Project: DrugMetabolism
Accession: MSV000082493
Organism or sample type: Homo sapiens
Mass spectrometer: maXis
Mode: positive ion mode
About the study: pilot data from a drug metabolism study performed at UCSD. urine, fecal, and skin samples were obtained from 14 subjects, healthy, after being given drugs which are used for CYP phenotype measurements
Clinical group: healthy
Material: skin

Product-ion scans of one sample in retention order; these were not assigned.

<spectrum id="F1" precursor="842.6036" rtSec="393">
<x>102.085 108.083 117.088 118.092 175.130 186.123 189.126 233.180 244.160 303.711 331.238 337.101 359.232 387.229 389.247 505.336 563.374 621.419 679.464 713.414 737.505 795.543 796.549 808.418 839.635 839.703 840.671 842.600</x>
<RelativeIntensity>30.14 26.18 28.56 36.51 46.81 48.39 27.77 29.36 34.90 26.18 32.52 28.56 37.29 35.71 30.94 99.17 80.11 47.62 53.16 26.18 39.67 32.52 46.81 27.77 69.03 26.98 58.73 100.00</RelativeIntensity>
</spectrum>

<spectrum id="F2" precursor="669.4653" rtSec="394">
<x>99.076 108.080 115.108 117.088 175.130 195.804 215.149 217.092 232.114 233.182 243.177 258.198 300.291 311.294 359.037 407.309 447.306 483.363 507.419 563.368 635.636 650.644 666.469 666.575 666.980 667.464 667.552 669.465</x>
<RelativeIntensity>5.64 6.92 5.31 16.26 7.41 10.14 7.73 5.15 5.31 6.28 8.05 5.15 8.37 11.60 6.28 5.47 6.44 6.60 7.57 5.96 5.96 11.43 9.34 5.15 6.44 6.92 12.88 100.00</RelativeIntensity>
</spectrum>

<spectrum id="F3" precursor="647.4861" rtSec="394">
<x>83.079 99.075 101.092 108.080 115.073 115.107 117.089 137.111 173.152 175.108 175.129 176.133 198.136 228.817 231.192 232.186 233.177 244.175 251.169 291.202 292.224 336.717 337.107 337.196 338.106 341.293 644.429 645.423</x>
<RelativeIntensity>3.03 3.03 6.06 12.65 4.07 20.90 34.06 4.39 20.90 3.87 17.55 6.06 3.34 3.45 6.79 3.97 15.99 3.45 3.76 6.06 4.07 4.07 100.00 3.34 14.62 3.13 5.33 3.97</RelativeIntensity>
</spectrum>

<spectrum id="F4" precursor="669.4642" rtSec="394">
<x>108.083 115.072 115.105 117.088 137.104 157.122 173.147 175.131 177.120 206.148 214.155 233.175 234.183 255.158 262.198 359.757 365.136 413.399 415.218 418.295 508.411 563.384 650.647 666.323 666.538 666.985 667.559 669.466</x>
<RelativeIntensity>7.41 5.80 5.80 12.56 12.46 10.63 6.77 4.40 3.54 4.51 5.58 5.80 6.34 3.76 5.05 3.97 3.97 3.76 5.37 3.76 5.15 5.48 4.73 5.48 12.67 3.76 9.45 100.00</RelativeIntensity>
</spectrum>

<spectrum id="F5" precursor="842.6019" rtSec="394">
<x>105.066 117.088 157.118 166.129 175.129 186.125 215.140 216.164 243.156 273.183 291.213 389.254 395.060 447.287 503.286 503.316 505.334 563.370 621.423 677.438 679.466 716.583 717.071 737.484 740.922 839.645 840.661 842.599</x>
<RelativeIntensity>12.00 38.79 16.00 15.60 20.80 20.40 13.20 14.00 14.41 12.80 16.00 19.60 12.80 25.60 13.20 15.20 23.60 25.20 21.20 16.80 24.01 17.19 14.41 12.40 12.40 22.00 30.80 100.00</RelativeIntensity>
</spectrum>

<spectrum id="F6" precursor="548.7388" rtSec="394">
<x>87.039 95.056 108.083 115.068 117.088 118.093 137.106 145.103 164.988 166.121 174.119 175.130 191.147 233.178 261.029 262.247 267.178 293.214 298.351 306.138 335.838 369.195 379.247 457.325 483.355 534.477 545.403 546.425</x>
<RelativeIntensity>35.18 16.66 100.00 17.29 56.79 30.86 36.43 14.82 16.05 21.61 16.05 48.75 14.20 61.13 18.52 35.18 16.66 19.75 22.84 21.61 16.05 19.75 15.43 15.43 16.05 24.07 27.15 15.43</RelativeIntensity>
</spectrum>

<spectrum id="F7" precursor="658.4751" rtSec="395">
<x>81.026 101.089 115.107 116.111 117.090 157.120 173.153 174.151 175.130 185.133 214.156 215.159 231.197 232.182 234.183 243.174 272.200 289.244 298.741 301.215 337.100 411.368 429.283 495.268 601.460 607.389 655.495 656.506</x>
<RelativeIntensity>82.57 17.42 51.95 15.01 25.83 11.41 100.00 13.51 16.52 29.74 94.29 18.92 47.44 15.01 15.01 37.55 52.54 13.82 18.02 14.71 12.31 21.33 30.03 32.13 12.61 27.93 12.31 17.42</RelativeIntensity>
</spectrum>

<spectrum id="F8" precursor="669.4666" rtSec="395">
<x>87.039 99.076 115.107 117.088 137.110 173.157 175.129 185.131 214.156 233.175 244.166 264.269 268.254 273.155 275.192 302.214 309.284 317.895 391.332 429.293 612.996 621.407 650.640 658.984 666.955 666.991 667.532 669.464</x>
<RelativeIntensity>3.12 3.07 3.27 5.70 3.42 4.21 2.93 2.63 2.18 3.47 1.59 1.64 1.64 1.64 1.64 1.73 1.98 2.08 1.83 1.64 1.83 1.73 3.47 1.69 2.08 2.68 4.71 100.00</RelativeIntensity>
</spectrum>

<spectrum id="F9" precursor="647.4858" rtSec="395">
<x>87.038 97.063 101.092 115.079 115.110 116.115 117.088 118.089 133.086 133.972 137.110 157.120 173.150 175.131 231.198 233.170 234.179 283.270 335.154 337.105 338.107 349.261 379.131 405.318 541.409 644.516 644.563 645.400</x>
<RelativeIntensity>6.10 8.60 19.84 9.84 18.16 4.44 38.96 4.16 4.16 4.58 4.02 8.87 34.67 44.80 7.90 15.81 4.30 4.44 6.66 100.00 5.55 12.62 5.41 4.58 4.86 4.71 4.86 4.30</RelativeIntensity>
</spectrum>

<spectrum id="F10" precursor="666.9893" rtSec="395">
<x>87.041 99.078 101.095 108.081 115.072 117.088 157.120 173.152 175.130 185.133 195.152 233.174 243.180 272.197 272.698 339.232 383.150 495.270 496.276 497.276 551.332 552.337 607.392 608.398 663.450 664.460 665.441 666.989</x>
<RelativeIntensity>48.19 36.47 19.37 50.44 34.23 100.00 31.08 27.47 57.67 41.89 24.33 41.43 22.52 20.28 22.52 18.02 31.98 85.16 24.78 21.62 75.68 38.75 64.84 31.54 79.30 46.39 24.78 45.04</RelativeIntensity>
</spectrum>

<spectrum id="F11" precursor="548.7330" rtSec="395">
<x>87.044 99.076 108.084 115.073 117.090 129.124 137.104 161.134 163.114 175.131 233.078 233.172 262.250 277.223 291.189 293.034 298.349 308.174 314.218 332.022 337.108 338.111 365.131 367.268 531.075 531.407 533.503 534.502</x>
<RelativeIntensity>28.76 17.13 90.43 21.23 100.00 19.86 17.81 13.70 14.38 93.85 21.23 68.51 24.66 16.44 33.57 13.70 44.53 20.54 15.76 15.06 25.34 15.76 17.13 17.13 21.92 21.92 15.76 14.38</RelativeIntensity>
</spectrum>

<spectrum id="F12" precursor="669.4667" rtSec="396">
<x>87.040 101.095 115.116 117.087 173.152 175.136 176.792 214.154 231.194 279.196 281.106 289.236 292.227 301.217 365.139 397.328 407.364 407.419 447.298 485.341 493.477 662.079 666.454 666.648 666.988 667.498 667.556 669.466</x>
<RelativeIntensity>1.93 2.01 3.24 3.04 7.58 3.99 1.97 2.88 1.26 1.30 1.26 2.05 1.26 2.84 1.54 1.22 1.58 1.38 1.46 1.58 1.26 1.42 1.38 1.74 1.42 3.59 3.24 100.00</RelativeIntensity>
</spectrum>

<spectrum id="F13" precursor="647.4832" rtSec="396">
<x>95.085 115.072 115.108 117.090 118.092 137.104 139.073 173.153 173.176 174.157 175.131 176.138 194.997 207.139 224.182 226.179 231.198 233.173 236.234 262.195 291.216 337.061 337.105 338.110 370.366 427.288 645.309 645.519</x>
<RelativeIntensity>8.03 9.34 7.45 45.26 15.77 5.11 4.23 50.49 8.61 6.86 47.88 9.20 5.40 4.38 9.34 4.38 11.82 21.75 4.53 4.96 22.78 8.03 100.00 16.78 4.38 4.53 6.42 8.17</RelativeIntensity>
</spectrum>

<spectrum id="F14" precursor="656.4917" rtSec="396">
<x>81.026 101.095 115.069 115.109 117.090 159.137 173.153 174.167 175.131 185.131 197.117 203.164 214.156 215.146 233.173 243.178 301.719 331.200 337.101 338.108 339.107 370.257 429.291 485.346 486.356 487.334 545.341 636.636</x>
<RelativeIntensity>35.45 11.26 10.44 100.00 48.90 11.26 72.80 13.18 24.72 33.52 13.18 9.61 55.52 17.86 17.03 35.99 14.01 14.56 10.99 29.39 13.73 10.99 12.08 16.76 9.89 12.63 12.63 13.46</RelativeIntensity>
</spectrum>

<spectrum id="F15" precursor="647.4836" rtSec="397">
<x>99.077 101.095 115.071 115.108 116.111 117.088 118.094 133.085 135.101 145.130 173.153 174.141 175.133 175.163 176.133 231.195 232.196 233.175 291.220 293.198 337.106 338.106 349.255 407.308 413.232 622.036 645.591 647.481</x>
<RelativeIntensity>10.25 7.25 8.07 56.84 6.89 90.82 7.34 3.63 3.72 4.71 68.02 5.62 51.03 3.54 6.71 11.97 4.44 24.21 15.50 3.45 100.00 9.52 6.16 3.99 3.35 3.81 3.35 3.35</RelativeIntensity>
</spectrum>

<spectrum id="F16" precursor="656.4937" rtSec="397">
<x>81.026 115.108 117.087 173.153 174.155 175.130 185.129 203.168 214.154 231.195 232.198 233.171 243.171 255.154 289.233 301.213 309.248 337.115 338.109 339.111 343.211 369.262 371.237 429.290 445.317 485.351 487.324 618.606</x>
<RelativeIntensity>15.36 48.80 65.38 98.19 20.48 27.71 69.87 22.29 100.00 62.06 11.15 16.56 20.79 10.54 15.36 25.29 10.54 16.56 14.16 13.26 10.85 21.69 11.15 11.15 10.85 20.48 16.56 21.69</RelativeIntensity>
</spectrum>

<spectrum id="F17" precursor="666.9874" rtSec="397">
<x>99.077 117.088 159.132 166.123 173.153 175.131 204.166 214.157 232.201 243.173 264.268 291.215 325.196 339.743 495.261 496.268 551.328 607.389 608.394 609.394 658.481 658.961 663.426 663.458 664.455 664.536 665.465 666.996</x>
<RelativeIntensity>31.47 55.96 25.88 44.75 100.00 69.92 33.57 53.12 34.28 58.06 29.37 58.74 35.67 25.17 79.00 69.24 88.13 87.40 83.20 25.88 37.77 25.88 32.18 50.34 83.94 60.16 50.34 68.55</RelativeIntensity>
</spectrum>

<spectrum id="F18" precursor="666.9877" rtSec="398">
<x>81.025 101.094 115.075 115.107 117.090 118.094 173.152 175.131 185.137 214.151 231.194 233.173 243.177 270.222 272.699 301.215 311.201 439.204 495.230 495.266 551.328 607.385 608.354 608.401 663.445 663.526 664.448 666.992</x>
<RelativeIntensity>12.92 18.68 17.58 19.23 35.99 11.54 37.35 33.79 24.45 23.35 20.06 20.87 57.42 15.11 16.48 15.93 11.54 12.08 14.01 29.13 26.66 29.66 18.68 19.51 52.49 12.63 29.39 100.00</RelativeIntensity>
</spectrum>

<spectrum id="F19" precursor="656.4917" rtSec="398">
<x>81.028 115.108 117.089 173.122 173.151 174.159 175.128 185.135 187.157 214.156 231.196 233.165 243.175 272.198 272.701 311.224 337.105 338.108 339.103 347.279 369.276 371.246 487.331 559.387 560.381 619.447 636.620 656.482</x>
<RelativeIntensity>27.10 90.97 18.96 12.87 100.00 8.58 11.96 39.97 8.35 67.97 55.08 16.25 23.71 14.67 12.19 8.80 18.74 18.29 10.61 11.06 10.83 10.61 22.57 9.70 9.25 10.16 10.16 14.89</RelativeIntensity>
</spectrum>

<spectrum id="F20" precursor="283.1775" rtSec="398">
<x>89.055 97.096 125.130 130.950 133.083 137.064 174.086 181.199 189.131 212.190 231.900 236.052 238.879 242.947 243.885 251.912 261.915 265.255 266.125 283.176</x>
<RelativeIntensity>41.99 22.13 27.49 17.55 100.00 15.27 19.85 17.55 17.55 12.98 18.32 16.03 16.03 18.32 22.90 15.27 14.50 16.80 13.75 13.75</RelativeIntensity>
</spectrum>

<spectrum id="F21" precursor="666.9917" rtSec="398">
<x>87.042 108.084 115.072 115.109 117.087 166.123 175.135 185.134 204.155 214.153 243.179 272.198 291.220 301.219 302.718 327.076 440.194 495.267 551.332 552.323 607.396 608.395 609.395 663.450 663.547 664.463 665.460 666.992</x>
<RelativeIntensity>16.42 38.79 16.80 42.92 39.92 22.39 42.92 20.15 20.90 43.29 35.45 20.90 27.25 16.04 19.03 29.47 16.80 51.51 35.08 32.47 40.67 36.21 22.01 76.51 27.25 52.98 38.43 100.00</RelativeIntensity>
</spectrum>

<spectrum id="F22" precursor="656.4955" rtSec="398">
<x>81.025 101.093 115.109 117.087 159.140 173.153 174.150 175.130 185.133 214.157 231.196 233.170 243.177 272.195 289.237 327.775 330.238 337.102 338.110 339.108 371.240 387.268 427.305 429.280 486.347 543.408 544.386 604.405</x>
<RelativeIntensity>73.88 19.29 85.79 22.34 11.17 84.52 19.29 22.34 60.94 100.00 58.64 23.85 39.84 29.69 21.33 9.14 11.17 27.66 20.30 28.69 19.03 10.91 22.08 24.88 12.18 9.14 11.42 12.18</RelativeIntensity>
</spectrum>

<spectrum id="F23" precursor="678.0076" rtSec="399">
<x>101.093 115.109 116.117 117.088 146.105 166.126 173.154 174.141 175.130 252.282 266.248 267.156 267.860 336.192 337.107 338.106 365.136 366.145 367.128 439.180 551.322 567.328 663.418 674.458 675.479 675.511 675.934 676.498</x>
<RelativeIntensity>2.77 3.17 2.14 6.10 2.46 4.60 7.45 4.28 4.99 2.38 2.14 2.38 3.56 3.49 61.82 5.94 100.00 17.91 3.25 3.09 2.77 2.69 2.93 3.25 4.91 3.56 3.33 4.99</RelativeIntensity>
</spectrum>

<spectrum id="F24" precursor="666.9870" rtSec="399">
<x>115.071 115.109 117.086 137.104 173.154 174.154 175.127 185.133 231.193 233.169 243.173 327.079 337.103 339.227 439.213 495.269 507.418 551.327 552.329 607.396 608.397 650.593 663.440 664.454 664.548 665.010 665.467 666.986</x>
<RelativeIntensity>26.25 22.81 39.92 44.87 40.67 20.53 30.03 18.25 25.10 33.08 27.00 21.29 17.87 19.01 47.53 30.42 25.46 52.49 40.31 46.78 18.25 18.25 69.58 87.06 18.63 18.63 20.15 100.00</RelativeIntensity>
</spectrum>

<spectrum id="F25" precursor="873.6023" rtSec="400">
<x>95.086 99.065 120.048 157.120 177.123 244.170 337.103 350.203 371.235 373.205 380.254 441.299 483.233 505.324 509.008 562.361 621.417 623.432 679.474 691.004 795.544 822.222 862.624 870.108 871.119 871.631 871.672 873.598</x>
<RelativeIntensity>11.43 7.28 7.28 19.22 6.49 6.75 6.49 6.49 6.75 6.75 11.95 7.53 8.57 9.87 6.75 7.28 9.09 8.83 8.31 11.69 11.43 9.87 7.01 6.75 16.10 27.54 20.78 100.00</RelativeIntensity>
</spectrum>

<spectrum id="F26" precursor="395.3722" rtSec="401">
<x>105.066 117.086 131.083 141.109 145.092 145.120 155.108 159.112 160.121 161.128 165.156 173.132 177.006 179.176 187.143 198.877 225.071 239.126 241.193 247.238 249.266 271.211 288.025 299.260 306.216 337.107 393.216 395.368</x>
<RelativeIntensity>15.64 6.74 6.20 6.20 10.78 6.20 6.74 10.24 10.24 14.28 10.24 7.01 5.93 5.93 12.67 6.47 7.01 7.01 11.86 8.09 6.20 7.82 7.01 8.09 6.47 18.05 23.18 100.00</RelativeIntensity>
</spectrum>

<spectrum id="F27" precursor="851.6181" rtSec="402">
<x>99.073 108.084 115.071 117.087 137.103 166.127 175.132 176.137 195.148 204.154 224.170 233.175 251.180 262.197 285.005 291.217 320.238 349.257 355.067 371.102 407.304 425.314 444.326 515.319 581.435 657.476 658.480 776.663</x>
<RelativeIntensity>25.73 16.61 37.79 56.98 43.97 54.74 100.00 21.17 18.90 63.53 14.98 76.86 15.31 57.96 14.98 73.63 36.47 46.90 13.68 23.45 17.92 16.94 14.98 13.68 13.68 14.66 17.59 13.68</RelativeIntensity>
</spectrum>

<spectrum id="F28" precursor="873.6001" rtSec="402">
<x>157.098 207.028 215.147 215.168 217.104 227.150 233.176 244.166 247.830 273.182 305.872 505.334 524.339 562.366 563.384 598.225 621.416 679.467 737.521 795.528 822.553 833.276 869.679 870.511 870.624 871.126 871.627 873.603</x>
<RelativeIntensity>2.81 2.73 4.25 4.25 3.69 2.41 4.09 3.45 2.73 5.69 2.73 4.65 2.97 2.49 3.37 2.65 4.49 2.97 2.65 2.89 3.69 2.49 2.97 2.57 3.05 9.63 8.26 100.00</RelativeIntensity>
</spectrum>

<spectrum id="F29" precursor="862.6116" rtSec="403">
<x>99.076 101.092 108.085 117.088 157.122 175.130 186.123 206.139 214.137 215.147 233.176 235.158 244.167 273.190 293.202 302.210 331.227 360.254 389.253 447.296 505.338 564.382 621.422 679.459 737.502 858.558 859.080 859.586</x>
<RelativeIntensity>55.47 43.55 22.28 76.22 33.42 100.00 53.96 41.33 21.29 78.47 22.52 19.56 57.18 73.29 21.29 75.73 73.78 26.98 32.67 40.60 43.82 24.01 27.22 27.22 26.00 52.98 75.00 24.50</RelativeIntensity>
</spectrum>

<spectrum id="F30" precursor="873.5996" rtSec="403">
<x>157.098 197.109 204.973 215.157 243.156 244.166 272.183 302.211 371.762 389.247 445.282 447.310 496.335 505.328 559.487 563.381 564.376 680.456 795.543 796.545 809.104 870.089 870.630 870.681 871.126 871.630 871.678 873.606</x>
<RelativeIntensity>1.79 2.75 1.79 1.96 2.07 3.92 1.85 3.64 1.85 3.42 1.90 2.58 1.79 4.43 2.52 4.14 1.79 1.90 2.24 1.85 1.90 2.19 2.63 2.46 6.67 10.36 2.97 100.00</RelativeIntensity>
</spectrum>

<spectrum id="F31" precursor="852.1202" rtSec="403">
<x>99.078 101.092 108.083 115.072 116.081 117.088 118.091 137.105 159.138 173.118 175.131 195.143 204.154 215.163 224.167 233.176 234.189 262.199 292.217 309.226 320.235 349.260 355.079 425.310 507.337 541.411 599.441 600.440</x>
<RelativeIntensity>26.07 23.77 36.30 59.72 14.20 51.17 19.80 52.78 17.16 12.21 100.00 12.87 80.52 32.35 37.62 77.54 22.11 51.17 12.87 13.20 25.73 40.26 15.19 23.11 12.87 12.54 15.52 22.78</RelativeIntensity>
</spectrum>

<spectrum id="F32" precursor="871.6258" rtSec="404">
<x>157.112 206.123 233.171 279.128 286.853 293.195 302.206 318.216 324.223 332.208 363.915 447.299 459.206 545.377 554.403 561.388 563.374 564.370 621.421 679.457 735.507 737.507 793.523 853.588 868.646 869.670 869.728 871.631</x>
<RelativeIntensity>22.08 21.43 62.32 21.43 21.43 30.53 30.53 22.08 22.72 22.72 28.58 23.38 20.78 27.92 20.78 25.97 29.21 21.43 41.55 37.66 26.62 48.71 24.03 25.97 27.26 42.21 22.08 100.00</RelativeIntensity>
</spectrum>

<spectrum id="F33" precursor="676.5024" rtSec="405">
<x>99.076 115.109 117.087 123.040 145.119 173.130 173.151 175.129 177.052 205.110 233.172 234.173 243.087 271.206 281.250 285.276 309.209 331.229 337.104 338.108 365.136 366.138 366.179 367.135 388.005 400.233 435.219 673.494</x>
<RelativeIntensity>5.60 7.16 8.30 3.32 3.53 4.05 6.54 3.53 3.42 2.80 4.36 4.05 3.53 3.22 4.05 2.80 3.11 3.42 42.21 6.12 100.00 15.56 4.25 3.42 3.63 7.78 2.80 5.81</RelativeIntensity>
</spectrum>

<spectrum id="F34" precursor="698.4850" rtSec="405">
<x>157.121 173.148 197.113 214.154 243.179 285.849 301.221 331.225 355.294 362.255 380.254 389.247 408.757 409.264 410.797 438.284 438.785 457.777 505.333 525.355 525.845 678.623 694.988 695.546 696.007 696.496 696.643 698.486</x>
<RelativeIntensity>7.93 7.65 4.76 7.21 5.34 5.19 5.92 4.62 4.47 4.47 7.07 6.06 4.62 10.53 5.48 7.21 6.35 5.63 8.37 9.52 4.47 4.62 4.76 9.67 16.59 17.03 5.05 100.00</RelativeIntensity>
</spectrum>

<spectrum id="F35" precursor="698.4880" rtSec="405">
<x>173.154 195.799 206.139 233.173 247.834 251.033 273.189 301.719 302.209 322.206 325.215 337.115 351.238 380.250 390.236 409.774 438.288 467.306 496.340 525.839 621.420 641.461 675.685 695.204 695.590 696.004 696.510 698.485</x>
<RelativeIntensity>8.66 3.61 3.30 3.81 8.14 3.40 10.31 3.40 5.36 3.51 3.81 5.36 6.60 4.43 3.40 10.00 3.51 3.40 3.40 4.43 5.05 4.02 3.51 4.95 5.77 10.31 7.84 100.00</RelativeIntensity>
</spectrum>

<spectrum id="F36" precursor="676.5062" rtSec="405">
<x>115.072 115.110 116.113 117.087 137.107 166.121 173.152 174.141 175.131 176.131 231.198 232.178 233.181 265.221 289.244 291.218 307.243 337.105 338.117 349.247 351.234 365.138 366.137 399.155 407.303 441.207 533.970 550.521</x>
<RelativeIntensity>4.16 10.67 4.88 18.63 2.44 3.07 12.38 4.52 12.21 5.15 6.42 2.44 5.51 2.44 4.43 2.98 3.16 27.39 5.24 2.80 2.71 100.00 12.21 2.44 3.71 2.80 2.44 2.98</RelativeIntensity>
</spectrum>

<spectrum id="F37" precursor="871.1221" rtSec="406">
<x>115.071 165.117 175.125 177.111 185.110 186.120 215.156 225.140 243.152 293.710 306.209 331.233 342.722 389.253 447.311 563.389 621.409 641.927 662.453 679.453 680.471 737.499 763.792 795.551 853.599 863.592 868.798 871.128</x>
<RelativeIntensity>18.07 20.48 19.89 21.69 21.08 37.96 21.69 20.48 18.07 20.48 18.07 34.94 18.07 18.07 53.61 18.68 27.71 33.13 19.27 24.10 41.58 22.89 16.87 24.10 34.33 19.89 17.47 100.00</RelativeIntensity>
</spectrum>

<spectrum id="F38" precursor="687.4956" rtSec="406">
<x>81.027 87.040 99.077 101.093 108.082 115.071 115.109 116.114 117.088 137.104 166.128 173.153 175.131 185.133 214.153 224.170 231.190 233.175 234.179 243.179 272.203 291.217 347.260 349.249 369.269 429.283 505.341 685.436</x>
<RelativeIntensity>37.67 19.20 24.50 35.64 31.81 18.65 46.97 10.97 97.46 36.57 19.20 37.67 65.28 27.98 100.00 12.25 21.94 48.63 17.37 29.08 15.91 23.22 14.62 10.42 11.33 10.60 10.60 72.41</RelativeIntensity>
</spectrum>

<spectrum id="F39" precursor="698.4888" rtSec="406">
<x>99.081 108.084 195.147 243.180 245.159 248.171 267.175 325.178 327.302 337.112 364.252 380.262 380.765 389.263 409.262 438.290 438.316 467.308 496.331 505.317 505.410 525.869 564.372 641.442 669.466 696.011 696.781 698.486</x>
<RelativeIntensity>2.09 2.52 2.30 3.60 2.52 3.31 2.37 3.38 3.09 3.74 2.16 3.16 2.16 3.31 5.40 3.24 2.37 2.45 2.88 2.52 2.37 2.81 2.30 4.75 2.59 8.78 3.31 100.00</RelativeIntensity>
</spectrum>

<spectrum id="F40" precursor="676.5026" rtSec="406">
<x>99.076 101.096 115.071 115.109 117.088 118.091 137.104 145.124 165.124 173.152 174.149 175.134 176.130 188.983 215.014 231.187 233.177 255.207 289.242 291.229 292.220 337.105 339.123 349.260 365.137 366.143 483.359 673.595</x>
<RelativeIntensity>8.06 6.47 11.60 24.29 25.88 8.42 4.15 3.66 3.91 20.39 3.66 16.24 4.03 3.54 3.42 4.52 10.99 3.42 3.91 4.39 3.54 40.16 3.66 3.78 100.00 8.42 4.27 3.54</RelativeIntensity>
</spectrum>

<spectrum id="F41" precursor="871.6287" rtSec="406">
<x>99.080 101.091 118.094 133.081 157.102 175.137 177.117 186.121 206.140 215.146 273.186 292.861 322.724 325.219 364.258 447.296 503.319 504.318 505.342 563.388 582.416 621.408 679.462 698.989 737.498 795.534 866.106 871.630</x>
<RelativeIntensity>44.85 33.33 23.03 26.05 37.57 29.10 36.96 21.22 19.40 35.77 23.63 19.40 21.22 24.85 26.66 33.94 23.63 20.61 38.18 24.85 18.79 28.49 62.40 20.00 20.00 33.94 20.61 100.00</RelativeIntensity>
</spectrum>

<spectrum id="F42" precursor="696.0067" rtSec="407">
<x>87.042 99.076 108.081 115.072 116.079 117.090 173.151 174.157 175.131 185.145 199.043 243.180 244.172 293.174 303.217 311.296 350.250 366.141 429.287 445.310 506.333 563.376 679.454 689.501 693.522 693.561 693.603 696.014</x>
<RelativeIntensity>37.62 43.55 36.65 89.11 33.67 33.67 50.49 46.53 43.55 32.67 36.65 33.67 34.64 41.58 37.62 34.64 41.58 42.58 39.60 63.38 33.67 48.51 52.49 34.64 74.27 48.51 54.44 100.00</RelativeIntensity>
</spectrum>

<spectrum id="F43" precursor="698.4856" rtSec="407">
<x>87.039 101.094 115.107 117.088 157.103 159.135 173.156 185.132 186.122 214.158 231.193 247.828 294.207 305.870 325.221 369.228 371.263 409.263 438.788 447.285 467.314 475.285 496.327 554.355 696.005 696.344 696.514 698.488</x>
<RelativeIntensity>2.04 1.75 1.92 3.50 2.79 1.54 1.79 2.17 2.63 4.17 1.88 2.42 1.88 2.25 3.75 1.71 3.34 2.13 2.25 1.83 3.59 2.42 3.34 2.54 8.80 1.54 3.84 100.00</RelativeIntensity>
</spectrum>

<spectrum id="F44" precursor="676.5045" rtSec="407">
<x>101.089 115.073 115.108 117.089 118.091 159.140 173.128 173.153 174.155 175.130 231.195 232.197 233.174 291.217 299.075 304.258 325.188 337.107 338.113 349.263 350.097 365.137 366.136 509.361 547.295 663.448 673.370 673.510</x>
<RelativeIntensity>4.06 4.68 25.90 53.76 5.49 6.10 3.56 30.08 5.29 19.81 8.84 4.17 8.03 5.89 3.25 3.45 3.56 36.99 14.23 3.66 3.05 100.00 16.26 3.45 3.56 3.25 3.25 7.32</RelativeIntensity>
</spectrum>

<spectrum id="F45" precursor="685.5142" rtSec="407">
<x>81.026 101.092 108.083 115.072 115.091 115.109 117.088 118.091 133.087 137.106 166.126 173.152 175.130 176.132 185.133 214.155 231.193 233.175 243.175 269.712 272.191 290.248 301.221 337.106 347.277 429.285 487.322 619.445</x>
<RelativeIntensity>10.36 11.04 13.51 16.89 10.81 49.32 100.00 16.89 11.26 12.16 11.49 74.32 51.37 10.36 46.63 40.09 18.24 17.80 17.80 15.77 15.77 10.81 15.09 10.36 11.04 11.49 12.84 11.71</RelativeIntensity>
</spectrum>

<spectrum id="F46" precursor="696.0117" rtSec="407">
<x>87.038 97.059 99.075 117.088 157.120 173.153 175.132 214.154 215.146 231.193 233.165 243.174 272.200 273.186 302.212 337.100 400.766 429.277 447.296 496.324 505.337 525.357 564.378 687.498 692.614 693.550 693.601 696.007</x>
<RelativeIntensity>27.00 22.41 27.00 100.00 32.18 47.71 27.59 44.26 22.41 25.85 46.56 52.88 22.99 25.29 28.15 33.33 22.99 25.29 27.00 35.62 27.00 22.99 22.41 29.32 22.99 27.00 33.33 98.29</RelativeIntensity>
</spectrum>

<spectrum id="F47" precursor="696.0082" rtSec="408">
<x>81.029 108.082 115.111 117.090 157.121 173.152 175.133 186.124 204.153 214.158 215.146 231.196 233.175 243.180 244.168 267.174 318.226 330.236 389.249 447.291 448.299 488.332 493.892 505.329 554.370 693.561 693.594 696.007</x>
<RelativeIntensity>17.33 29.61 40.80 29.61 20.94 60.30 41.53 26.00 24.55 26.71 25.27 20.21 16.25 32.13 15.88 36.45 21.66 18.77 17.33 32.13 34.30 15.16 15.16 26.34 23.11 19.49 17.33 100.00</RelativeIntensity>
</spectrum>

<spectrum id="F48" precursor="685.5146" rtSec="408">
<x>81.027 87.040 99.075 101.093 108.082 115.110 117.088 118.092 137.104 159.137 166.126 173.153 175.131 185.133 214.155 231.198 232.201 233.175 234.180 243.173 272.201 272.695 289.240 425.315 429.287 523.368 601.430 682.570</x>
<RelativeIntensity>30.62 13.20 34.03 26.39 56.74 75.44 100.00 18.47 55.42 22.69 20.06 58.84 77.29 60.16 80.76 31.40 19.52 58.59 13.72 69.38 21.90 19.79 26.66 13.72 16.63 12.14 12.14 19.26</RelativeIntensity>
</spectrum>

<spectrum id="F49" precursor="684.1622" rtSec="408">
<x>81.027 87.040 99.078 101.094 108.084 109.088 115.073 115.109 117.088 137.106 157.115 166.130 173.154 174.154 175.134 176.136 185.134 214.155 215.160 231.196 233.176 243.177 291.210 301.218 365.140 366.140 369.259 408.301</x>
<RelativeIntensity>38.35 40.48 24.34 29.37 46.56 12.96 30.96 46.02 93.41 24.07 13.49 30.15 75.93 19.58 100.00 30.96 23.28 65.09 20.90 31.74 78.32 42.33 14.55 15.87 20.63 28.05 12.70 15.34</RelativeIntensity>
</spectrum>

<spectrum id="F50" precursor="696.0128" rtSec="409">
<x>81.028 87.040 99.076 101.102 108.082 115.108 116.113 117.088 137.100 157.124 166.123 173.155 175.133 185.134 186.124 196.156 214.151 227.201 272.197 284.869 301.217 306.093 330.733 380.244 438.284 611.920 693.558 693.601</x>
<RelativeIntensity>100.00 44.83 75.84 37.92 43.11 52.58 44.83 67.23 38.80 73.26 44.83 78.43 54.31 66.37 98.28 38.80 43.11 37.92 93.11 39.66 93.11 37.92 42.25 38.80 46.55 40.52 48.28 53.45</RelativeIntensity>
</spectrum>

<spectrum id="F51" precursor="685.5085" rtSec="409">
<x>81.027 99.073 101.092 108.083 115.108 117.088 157.121 173.125 173.152 174.161 175.132 176.135 185.132 214.155 215.157 231.160 231.195 233.174 234.180 243.177 272.197 289.233 291.217 349.258 371.242 429.259 429.278 485.351</x>
<RelativeIntensity>25.71 24.43 13.11 50.63 43.19 81.49 32.64 14.65 100.00 20.31 77.39 13.62 28.78 86.62 12.60 15.43 44.48 31.37 15.43 47.05 16.71 13.37 17.48 13.88 12.60 12.34 14.65 12.34</RelativeIntensity>
</spectrum>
